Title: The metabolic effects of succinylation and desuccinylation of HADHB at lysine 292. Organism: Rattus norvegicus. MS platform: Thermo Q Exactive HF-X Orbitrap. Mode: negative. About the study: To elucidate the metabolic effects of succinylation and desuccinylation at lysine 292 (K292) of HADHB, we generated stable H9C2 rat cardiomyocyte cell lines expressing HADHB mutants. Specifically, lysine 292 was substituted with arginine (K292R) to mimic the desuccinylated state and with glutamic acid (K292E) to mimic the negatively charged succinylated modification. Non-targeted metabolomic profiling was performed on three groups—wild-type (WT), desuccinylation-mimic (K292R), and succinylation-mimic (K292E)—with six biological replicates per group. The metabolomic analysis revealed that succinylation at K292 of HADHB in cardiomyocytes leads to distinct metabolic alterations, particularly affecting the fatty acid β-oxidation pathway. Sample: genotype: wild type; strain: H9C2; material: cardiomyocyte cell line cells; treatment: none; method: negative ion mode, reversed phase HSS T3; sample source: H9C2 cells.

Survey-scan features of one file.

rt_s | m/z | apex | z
396 | 466.2961 | 1.2e6 | -
396 | 778.5756 | 9.9e5 | -
396 | 423.2503 | 7.0e5 | -
397 | 183.1382 | 4.7e6 | -
397 | 275.1642 | 3.3e6 | -
397 | 626.3438 | 1.9e6 | -
397 | 287.1867 | 1.2e6 | -
397 | 449.2656 | 1.0e6 | -
397 | 125.0683 | 8.6e5 | -
398 | 286.1838 | 3.3e6 | -
398 | 269.1207 | 1.5e6 | -
398 | 534.3102 | 1.3e6 | -
398 | 377.2006 | 1.1e6 | -
398 | 109.0872 | 4.2e6 | -
398 | 938.6318 | 2.7e6 | -
398 | 509.3520 | 2.2e6 | -
398 | 97.0755 | 2.0e6 | -
398 | 97.1871 | 1.8e6 | -
398 | 109.2103 | 1.2e6 | -
398 | 157.1146 | 1.1e6 | -
399 | 432.3113 | 5.3e6 | -
399 | 437.2666 | 5.1e6 | 1
399 | 109.3335 | 3.1e6 | -
399 | 477.2794 | 1.6e6 | -
399 | 160.1331 | 1.1e6 | -
400 | 433.3161 | 3.1e6 | -
400 | 109.3384 | 2.1e6 | -
400 | 434.3215 | 1.8e6 | -
400 | 132.8992 | 1.7e6 | -
400 | 229.1436 | 1.6e6 | -
400 | 585.3047 | 1.1e6 | -
401 | 549.3651 | 4.0e6 | -
401 | 222.0761 | 3.6e6 | -
401 | 78.2686 | 1.1e6 | -
401 | 93.9996 | 1.0e6 | -
401 | 349.0546 | 4.2e6 | 1
401 | 371.2439 | 1.6e6 | -
401 | 521.3516 | 1.2e6 | -
401 | 136.8616 | 1.0e6 | -
402 | 94.9793 | 3.9e6 | -
402 | 257.1757 | 3.7e6 | -
402 | 92.0205 | 1.4e6 | -
402 | 211.0792 | 1.2e6 | -
402 | 116.0341 | 1.0e6 | -
402 | 447.0625 | 1.0e6 | -
402 | 737.5354 | 1.0e6 | -
402 | 263.1295 | 8.7e5 | -
402 | 291.1609 | 8.5e5 | -
403 | 277.1445 | 4.7e6 | 1
403 | 137.8908 | 1.7e6 | -
403 | 804.5717 | 1.2e6 | -
403 | 255.1051 | 1.1e6 | -
403 | 617.2719 | 8.2e5 | -
404 | 568.2649 | 2.5e6 | -
404 | 237.1491 | 1.3e6 | -
404 | 137.0233 | 1.2e6 | -
404 | 156.9899 | 6.3e5 | -
404 | 790.5576 | 4.2e6 | 1
404 | 223.0972 | 3.5e6 | -
404 | 819.5890 | 2.9e6 | -
404 | 792.5704 | 2.3e6 | 1
404 | 134.8641 | 2.3e6 | -
404 | 422.2662 | 1.7e6 | -
404 | 520.2672 | 1.5e6 | -
404 | 846.6132 | 1.5e6 | -
404 | 842.5926 | 1.3e6 | -
404 | 139.0753 | 9.6e5 | -
404 | 762.5147 | 7.8e5 | -
404 | 144.9906 | 7.2e5 | -
404 | 225.1486 | 6.9e5 | -
404 | 136.9631 | 4.5e5 | -
405 | 299.2216 | 3.5e6 | -
405 | 544.2653 | 3.2e6 | 1
405 | 767.5456 | 1.3e6 | 1
405 | 566.3430 | 1.2e6 | -
405 | 765.5413 | 1.2e6 | -
405 | 113.0233 | 7.9e5 | -
405 | 281.1054 | 6.9e5 | -
405 | 88.0029 | 5.6e5 | -
405 | 392.2866 | 5.4e5 | -
406 | 343.1689 | 2.3e6 | -
406 | 511.5001 | 2.0e6 | -
406 | 560.4856 | 1.2e6 | -
406 | 778.5639 | 1.0e6 | -
406 | 297.2063 | 1.0e6 | -
406 | 561.4912 | 9.4e5 | -
406 | 866.5940 | 9.2e5 | -
406 | 239.1642 | 9.2e5 | -
406 | 591.4639 | 9.0e5 | -
406 | 169.1222 | 6.8e5 | -
406 | 231.1381 | 6.7e5 | -
406 | 227.2007 | 6.7e5 | -
406 | 443.2944 | 5.8e5 | -
406 | 146.0448 | 5.4e5 | -
406 | 155.0008 | 5.4e5 | -
407 | 256.2351 | 3.3e6 | -
407 | 582.5173 | 3.0e6 | -
407 | 510.4957 | 3.0e6 | -
407 | 509.4880 | 2.3e6 | -
407 | 263.1643 | 1.5e6 | -
407 | 503.2986 | 1.4e6 | -
407 | 325.2384 | 9.7e5 | -
407 | 698.5155 | 7.6e5 | -
407 | 269.1755 | 7.3e5 | -
407 | 267.1580 | 6.4e5 | -
407 | 550.3684 | 5.1e5 | -
407 | 239.0692 | 3.4e6 | -
407 | 461.3682 | 3.2e6 | 1
407 | 323.1866 | 6.0e5 | -
407 | 595.2889 | 5.7e5 | -
408 | 335.2954 | 1.6e6 | -
408 | 383.2062 | 1.1e6 | -
408 | 312.2253 | 8.7e5 | -
409 | 502.2923 | 4.7e6 | -
409 | 530.3008 | 2.2e6 | -
409 | 764.5421 | 1.7e6 | -
409 | 337.1318 | 1.2e6 | -
409 | 449.0439 | 1.2e6 | -
409 | 264.8362 | 6.7e5 | -
409 | 171.1291 | 6.5e5 | -
409 | 85.0284 | 4.9e5 | -
410 | 604.3642 | 1.3e6 | -
410 | 209.1539 | 1.2e6 | -
410 | 448.2811 | 9.9e5 | -
410 | 215.1643 | 5.6e6 | -
410 | 479.2958 | 4.7e6 | -
410 | 197.1537 | 3.7e6 | 1
410 | 389.2071 | 2.8e6 | -
410 | 301.1107 | 9.8e5 | -
410 | 243.1600 | 6.7e5 | -
411 | 301.0158 | 2.8e6 | -
411 | 541.0830 | 1.7e6 | 1
411 | 220.1698 | 1.4e6 | -
411 | 205.1229 | 1.0e6 | -
411 | 505.4261 | 1.0e6 | -
411 | 367.3575 | 1.0e6 | -
411 | 767.5348 | 9.4e5 | -
411 | 350.1962 | 8.8e5 | -
411 | 444.3165 | 8.2e5 | -
411 | 512.3081 | 8.0e5 | -
411 | 205.1594 | 7.0e5 | -
411 | 113.0344 | 6.7e5 | -
412 | 451.0314 | 3.1e6 | 1
412 | 431.0306 | 2.8e6 | 1
412 | 247.1867 | 2.1e6 | -
412 | 241.0550 | 5.7e5 | -
413 | 239.0582 | 5.5e6 | -
413 | 107.0351 | 5.0e6 | -
413 | 528.3090 | 4.7e6 | -
413 | 145.0501 | 4.4e6 | -
413 | 83.0240 | 2.8e6 | -
413 | 109.0395 | 2.7e6 | -
413 | 171.0662 | 2.1e6 | -
413 | 241.0378 | 1.9e6 | -
413 | 157.0506 | 1.7e6 | -
413 | 570.2846 | 1.4e6 | -
413 | 136.0504 | 1.3e6 | -
413 | 471.4365 | 1.3e6 | -
413 | 250.1440 | 1.2e6 | -
413 | 167.0194 | 1.2e6 | -
413 | 778.5756 | 1.1e6 | -
413 | 97.0396 | 1.0e6 | -
413 | 225.0071 | 8.8e5 | -
413 | 281.2113 | 8.1e5 | -
413 | 834.5254 | 7.1e5 | -
413 | 307.1901 | 5.5e6 | -
413 | 527.0275 | 2.2e6 | -
413 | 371.0644 | 1.9e6 | -
413 | 791.5510 | 1.4e6 | -
413 | 365.2662 | 1.4e6 | -
413 | 314.9377 | 1.3e6 | -
414 | 247.1701 | 4.2e6 | -
414 | 259.1904 | 3.7e6 | -
414 | 303.2170 | 3.3e6 | -
414 | 343.2847 | 2.7e6 | -
414 | 567.5315 | 2.6e6 | -
414 | 393.3355 | 1.3e6 | -
414 | 211.1697 | 1.1e6 | -
414 | 135.0438 | 5.3e5 | -
415 | 262.1802 | 1.1e6 | -
415 | 285.2429 | 4.6e6 | 1
415 | 380.3191 | 1.7e6 | -
415 | 506.3235 | 1.6e6 | -
415 | 183.0037 | 1.6e6 | -
415 | 347.2428 | 1.6e6 | -
416 | 433.0637 | 5.5e6 | 1
416 | 379.3141 | 2.9e6 | -
416 | 357.0116 | 2.6e6 | -
416 | 297.2793 | 2.2e6 | -
416 | 294.2149 | 1.4e6 | -
416 | 510.9973 | 1.3e6 | -
416 | 251.0928 | 1.0e6 | -
416 | 149.0086 | 6.3e5 | -
417 | 279.0905 | 3.4e6 | -
417 | 307.1212 | 2.2e6 | -
417 | 297.1198 | 2.1e6 | -
417 | 98.0237 | 1.4e6 | -
418 | 129.0184 | 2.8e6 | -
418 | 257.2110 | 2.4e6 | -
418 | 409.0225 | 2.3e6 | -
418 | 283.1101 | 1.1e6 | -
418 | 144.9905 | 1.0e6 | -
418 | 323.2216 | 1.0e6 | -
418 | 138.8888 | 9.7e5 | -
418 | 499.0703 | 9.4e5 | -
418 | 173.0814 | 8.6e5 | -
418 | 528.0284 | 8.3e5 | -
418 | 239.1644 | 7.6e5 | -
419 | 277.1448 | 4.9e6 | 1
419 | 174.0142 | 3.5e6 | -
419 | 284.2216 | 3.2e6 | -
419 | 325.2384 | 2.4e6 | -
419 | 343.2069 | 2.1e6 | -
419 | 529.3137 | 1.7e6 | -
419 | 423.2503 | 1.5e6 | -
419 | 102.0186 | 1.4e6 | -
419 | 444.3133 | 1.4e6 | -
419 | 333.2390 | 1.3e6 | -
419 | 291.1614 | 1.3e6 | -
419 | 319.2413 | 1.2e6 | -
419 | 287.2222 | 1.2e6 | -
419 | 223.1698 | 1.2e6 | -
419 | 444.1830 | 1.2e6 | -
419 | 179.0341 | 1.1e6 | -
419 | 446.3308 | 1.1e6 | -
419 | 315.2549 | 1.1e6 | -
419 | 355.2840 | 9.9e5 | -
419 | 325.3107 | 9.5e5 | -
419 | 109.0696 | 9.2e5 | -
419 | 259.1281 | 9.0e5 | -
419 | 886.5548 | 8.5e5 | -
419 | 449.3014 | 6.8e5 | -
419 | 333.2193 | 5.4e6 | 1
419 | 766.5389 | 5.4e6 | 1
419 | 118.9257 | 5.1e6 | -
419 | 300.1990 | 4.7e6 | 1
419 | 720.4946 | 4.6e6 | 1
419 | 152.0009 | 4.5e6 | -
419 | 507.2719 | 4.5e6 | 1
419 | 790.5374 | 4.0e6 | -
419 | 736.5255 | 3.7e6 | 1
419 | 99.9246 | 3.7e6 | -
419 | 742.5392 | 3.5e6 | -
419 | 509.2879 | 3.4e6 | 1
419 | 726.5435 | 3.4e6 | 1
419 | 719.4892 | 3.3e6 | -
419 | 166.0169 | 3.1e6 | -
419 | 531.2731 | 3.1e6 | 1
419 | 112.9363 | 2.9e6 | -
419 | 433.1899 | 2.7e6 | -
419 | 759.5174 | 2.6e6 | -
419 | 449.2659 | 2.4e6 | -
419 | 356.2622 | 2.3e6 | 1
419 | 390.2673 | 2.2e6 | 1
419 | 237.0912 | 2.1e6 | -
419 | 477.2175 | 2.0e6 | -
419 | 341.2695 | 1.9e6 | -
419 | 823.5451 | 1.6e6 | -
419 | 733.4995 | 1.6e6 | -
419 | 334.2042 | 1.6e6 | -
419 | 792.5561 | 1.6e6 | -
419 | 418.2983 | 1.5e6 | -
419 | 348.8992 | 1.5e6 | -
419 | 351.1839 | 1.4e6 | -
419 | 421.2711 | 1.4e6 | -
419 | 314.2514 | 1.4e6 | -
419 | 552.2722 | 1.3e6 | -
419 | 342.2462 | 1.3e6 | -
419 | 343.2270 | 1.3e6 | -
419 | 455.2398 | 1.3e6 | -
419 | 740.5225 | 1.3e6 | -
419 | 843.5130 | 1.2e6 | -
419 | 805.5035 | 1.1e6 | -
419 | 469.2553 | 1.1e6 | -
419 | 137.9857 | 1.0e6 | -
419 | 435.2887 | 1.0e6 | -
419 | 337.2746 | 9.8e5 | -
419 | 80.9641 | 9.7e5 | -
419 | 291.1972 | 9.6e5 | -
419 | 79.9563 | 9.6e5 | -
419 | 323.1689 | 9.5e5 | -
419 | 867.5121 | 9.5e5 | -
419 | 377.2010 | 9.4e5 | -
419 | 83.1698 | 9.1e5 | -
419 | 386.2359 | 8.8e5 | -
419 | 310.1581 | 8.4e5 | -
419 | 834.5254 | 8.1e5 | -
419 | 79.9544 | 7.6e5 | -
419 | 307.1577 | 7.3e5 | -
419 | 139.9437 | 7.3e5 | -
420 | 776.5535 | 5.8e6 | 1
420 | 296.2298 | 5.1e6 | -
420 | 481.2551 | 4.3e6 | 1
420 | 407.2570 | 4.1e6 | 1
420 | 821.5324 | 3.5e6 | 1
420 | 795.5104 | 3.5e6 | 1
420 | 797.5260 | 3.4e6 | 1
420 | 793.5005 | 3.2e6 | 1
420 | 769.4981 | 2.8e6 | 1
420 | 716.5245 | 2.8e6 | -
420 | 299.2216 | 2.5e6 | -
420 | 744.5516 | 2.3e6 | -
420 | 409.2726 | 2.2e6 | -
420 | 474.3600 | 2.2e6 | 1
420 | 180.9888 | 2.1e6 | -
420 | 760.5185 | 2.1e6 | -
420 | 451.2811 | 2.1e6 | -
420 | 698.5154 | 1.8e6 | -
420 | 133.0129 | 1.8e6 | -
420 | 857.5190 | 1.7e6 | 1
420 | 267.1954 | 1.6e6 | -
420 | 112.9981 | 1.6e6 | -
420 | 348.2198 | 1.6e6 | -
420 | 743.4839 | 1.5e6 | 1
420 | 458.2928 | 1.4e6 | -
420 | 119.9747 | 1.3e6 | -
420 | 310.2823 | 1.2e6 | -
420 | 791.4793 | 1.2e6 | 1
420 | 865.4995 | 1.2e6 | -
420 | 361.2015 | 1.1e6 | -
420 | 339.2538 | 1.0e6 | -
420 | 384.2936 | 1.0e6 | -
420 | 105.0180 | 1.0e6 | -
420 | 143.0341 | 9.4e5 | -
420 | 347.2709 | 9.1e5 | -
420 | 842.5014 | 9.0e5 | -
420 | 621.3004 | 8.3e5 | -
420 | 432.3105 | 8.0e5 | -
420 | 574.4964 | 7.9e5 | -
420 | 126.9038 | 7.7e5 | -
420 | 230.9857 | 7.6e5 | -
420 | 496.2681 | 7.4e5 | -
420 | 321.2411 | 7.2e5 | -
420 | 325.1600 | 6.6e5 | -
420 | 100.0029 | 6.2e5 | -
421 | 379.2969 | 3.5e6 | -
421 | 235.1691 | 3.4e6 | -
421 | 432.2777 | 3.1e6 | 1
421 | 817.5026 | 2.9e6 | 1
421 | 528.2698 | 2.3e6 | -
421 | 557.2873 | 1.9e6 | -
421 | 329.2686 | 1.9e6 | -
421 | 134.0348 | 1.8e6 | -
421 | 554.2840 | 1.4e6 | -
421 | 381.2956 | 1.4e6 | -
421 | 799.5484 | 1.2e6 | -
421 | 316.9351 | 1.1e6 | -
421 | 136.9632 | 1.0e6 | -
421 | 305.1772 | 9.8e5 | -
421 | 457.2456 | 8.1e5 | -
421 | 127.0173 | 5.1e5 | -
421 | 433.1405 | 4.4e6 | 1
421 | 327.2535 | 4.1e6 | 1
421 | 466.2995 | 3.0e6 | 1
421 | 163.0616 | 2.9e6 | -
421 | 92.0242 | 2.8e6 | -
421 | 133.0506 | 2.7e6 | -
421 | 280.9829 | 2.6e6 | -
421 | 121.0506 | 2.2e6 | -
421 | 186.0772 | 2.0e6 | -
421 | 360.2198 | 1.4e6 | -
421 | 107.0240 | 1.2e6 | -
421 | 148.0507 | 1.2e6 | -
421 | 149.0460 | 1.1e6 | -
421 | 841.5047 | 9.5e5 | -
421 | 677.4795 | 7.1e5 | -
422 | 437.2625 | 5.2e6 | -
422 | 243.1953 | 3.6e6 | 1
422 | 94.9797 | 3.5e6 | -
422 | 107.9845 | 3.2e6 | -
422 | 482.3053 | 3.0e6 | -
422 | 331.2046 | 3.0e6 | -
422 | 103.0024 | 1.8e6 | -
422 | 495.2729 | 1.5e6 | -
422 | 333.1195 | 7.7e5 | -
422 | 757.4988 | 7.5e5 | -
422 | 157.0132 | 6.3e5 | -
422 | 122.9747 | 6.3e5 | -
422 | 85.0284 | 5.1e5 | -
423 | 166.0390 | 4.5e6 | -
423 | 409.3115 | 4.3e6 | 1
423 | 167.0367 | 4.3e6 | -
423 | 132.8992 | 3.6e6 | -
423 | 474.2826 | 3.3e6 | 1
423 | 156.9434 | 2.9e6 | -
423 | 443.2942 | 2.6e6 | -
423 | 225.0617 | 2.6e6 | -
423 | 372.3022 | 2.5e6 | 1
423 | 137.8909 | 2.5e6 | -
423 | 109.0395 | 2.4e6 | -
423 | 135.9696 | 1.9e6 | -
423 | 363.2204 | 1.9e6 | -
423 | 345.2083 | 1.9e6 | -
423 | 509.0189 | 1.5e6 | -
423 | 160.9363 | 1.4e6 | -
423 | 556.2753 | 1.2e6 | -
423 | 425.0705 | 1.0e6 | -
423 | 188.9508 | 1.0e6 | -
423 | 248.1646 | 6.5e5 | -
423 | 243.0092 | 6.2e5 | -
